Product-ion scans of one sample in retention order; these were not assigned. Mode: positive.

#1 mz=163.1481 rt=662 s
79.0544 18
81.0450 4
91.0542 8
93.0699 56
105.0699 7
107.0855 64
121.1012 100
122.0714 10
123.0798 5
135.1169 8
163.1482 62

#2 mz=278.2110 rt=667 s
151.0628 26
166.0863 72
278.2110 100

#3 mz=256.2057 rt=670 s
79.0544 7
93.0699 18
106.0651 96
107.0855 22
120.0807 7
121.1012 25
135.1169 4
163.1482 28
172.1122 6
184.1120 6
186.1277 5
198.1277 4
200.1434 7
212.1435 6
214.1590 5
226.1591 7
228.1744 4
254.1902 10
256.2058 100

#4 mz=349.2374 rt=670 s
81.0700 5
93.0698 14
97.0648 6
107.0857 13
109.1012 5
125.0962 5
135.0800 5
135.1169 32
137.0959 7
149.0966 8
153.1278 22
163.0753 73
163.1117 5
175.1115 17
191.1072 21
203.1275 6
231.1587 29
261.1846 37
289.2168 6
317.2108 100
349.2386 17

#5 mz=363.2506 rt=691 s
149.0234 100
251.1242 5
363.2500 24

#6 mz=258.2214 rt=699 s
106.0652 17
148.1122 100
258.2217 22

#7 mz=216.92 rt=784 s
80.9480 100
90.9767 26

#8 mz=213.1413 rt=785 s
113.0165 2
129.0479 21
131.0272 6
145.0428 33
147.0219 3
148.9774 5
162.9928 22
179.0998 7
195.1312 20
197.1105 9
213.1420 100

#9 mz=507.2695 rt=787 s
85.1013 5
95.0853 6
176.9923 33
195.0030 100
269.0401 5
313.2731 53
415.2224 11
489.2599 8
507.2693 71

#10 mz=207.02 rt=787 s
115.9641 100
116.9719 6
133.9747 39
156.9910 6
165.9911 8
184.0017 16

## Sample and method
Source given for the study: environmental samples
Instrument: Q Exactive
Preparation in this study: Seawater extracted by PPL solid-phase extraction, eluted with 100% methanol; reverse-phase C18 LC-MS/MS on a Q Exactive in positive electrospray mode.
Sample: latitude and longitude as deposited: 34.85 N, 121.55 W; method: C18 reverse phase, positive ESI, Q Exactive; material: seawater dissolved organic matter; extract: PPL solid-phase extraction, methanol elution
Project: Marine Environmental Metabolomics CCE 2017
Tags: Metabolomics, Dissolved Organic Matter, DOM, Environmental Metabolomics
